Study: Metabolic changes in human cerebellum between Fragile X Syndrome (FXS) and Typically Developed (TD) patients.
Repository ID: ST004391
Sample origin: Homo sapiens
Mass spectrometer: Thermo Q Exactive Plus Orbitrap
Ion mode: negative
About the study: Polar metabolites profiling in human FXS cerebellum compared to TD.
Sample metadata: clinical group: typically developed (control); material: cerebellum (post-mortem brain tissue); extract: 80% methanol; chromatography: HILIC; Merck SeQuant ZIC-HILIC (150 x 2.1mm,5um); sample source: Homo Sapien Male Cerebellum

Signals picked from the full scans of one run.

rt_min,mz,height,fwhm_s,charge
8.50,296.942,4.6e4,16,-
8.50,187.061,2.8e4,6,-
8.50,116.923,2.8e4,6,-
8.50,156.920,2.7e4,7,-
8.51,240.871,2.0e5,19,-
8.53,83.024,1.8e5,12,-
8.53,210.038,9.8e4,9,-
8.53,136.051,9.6e4,19,-
8.53,91.029,8.9e4,7,-
8.53,260.971,8.6e4,12,-
8.53,92.024,8.0e4,19,-
8.53,239.871,7.3e4,19,-
8.53,82.028,5.6e4,23,-
8.53,161.893,5.0e4,35,-
8.53,81.044,4.2e4,19,-
8.53,189.053,4.1e4,12,-
8.53,116.958,3.9e4,39,-
8.53,175.986,3.8e4,9,-
8.53,94.029,3.4e4,22,-
8.53,459.045,3.0e4,17,-
8.53,122.966,2.9e4,9,-
8.53,228.089,2.8e4,6,-
8.53,226.012,2.6e4,9,-
8.53,206.046,2.6e4,10,-
8.53,136.918,2.3e4,13,-
8.53,94.925,2.2e4,10,-
8.55,146.965,1.5e5,6,-
8.55,99.044,1.0e5,13,-
8.55,404.105,7.3e4,13,-
8.55,242.873,7.0e4,17,-
8.55,144.974,3.2e4,19,-
8.55,126.030,3.1e4,17,-
8.55,94.992,2.7e4,12,-
8.55,201.906,2.6e4,12,-
8.55,234.839,2.7e4,15,-
8.57,74.023,2.1e5,6,-
8.57,238.870,1.4e5,19,-
8.57,170.045,1.4e5,16,-
8.57,161.913,8.9e4,20,-
8.57,189.012,8.1e4,6,-
